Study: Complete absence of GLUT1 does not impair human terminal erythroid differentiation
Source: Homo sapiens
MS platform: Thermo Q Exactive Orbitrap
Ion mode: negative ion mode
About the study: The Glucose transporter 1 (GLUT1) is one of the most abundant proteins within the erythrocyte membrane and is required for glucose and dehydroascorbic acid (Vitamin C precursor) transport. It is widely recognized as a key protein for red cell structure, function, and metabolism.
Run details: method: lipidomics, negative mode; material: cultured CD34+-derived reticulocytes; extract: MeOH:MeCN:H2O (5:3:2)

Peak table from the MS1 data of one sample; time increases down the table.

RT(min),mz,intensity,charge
0.51,583.360,7.5e4,1
0.51,398.982,2.8e4,-
0.51,297.147,2.5e4,-
0.51,501.304,2.0e4,-
0.51,235.134,6.9e4,-
0.51,281.176,6.5e4,-
0.51,325.166,4.4e4,-
0.51,180.923,3.3e4,-
0.51,351.180,2.5e4,-
0.51,249.149,1.9e4,-
0.51,187.884,1.6e4,-
0.51,193.065,1.4e4,-
0.52,194.955,2.7e4,-
0.52,347.040,1.8e4,-
0.52,304.061,1.7e4,-
0.53,329.233,8.2e4,1
0.53,287.129,6.6e4,-
0.53,134.864,1.5e4,-
0.54,267.124,1.0e5,-
0.54,141.023,4.7e4,-
0.54,213.926,3.2e4,-
0.54,182.921,2.1e4,-
0.54,150.001,2.0e4,-
0.54,343.130,1.9e4,-
0.54,180.113,1.4e4,-
0.55,594.123,1.6e4,-
0.55,168.113,1.5e4,-
0.55,207.044,1.5e4,-
0.55,595.256,1.5e4,-
0.56,159.893,8.4e4,-
0.56,367.105,6.8e4,-
0.56,176.980,6.8e4,-
0.56,191.107,3.4e4,-
0.56,157.051,1.5e4,-
0.56,146.024,1.4e4,-
0.57,279.160,9.9e4,-
0.57,160.892,8.5e4,-
0.57,156.894,7.5e4,-
0.57,215.165,3.4e4,-
0.57,149.060,1.8e4,-
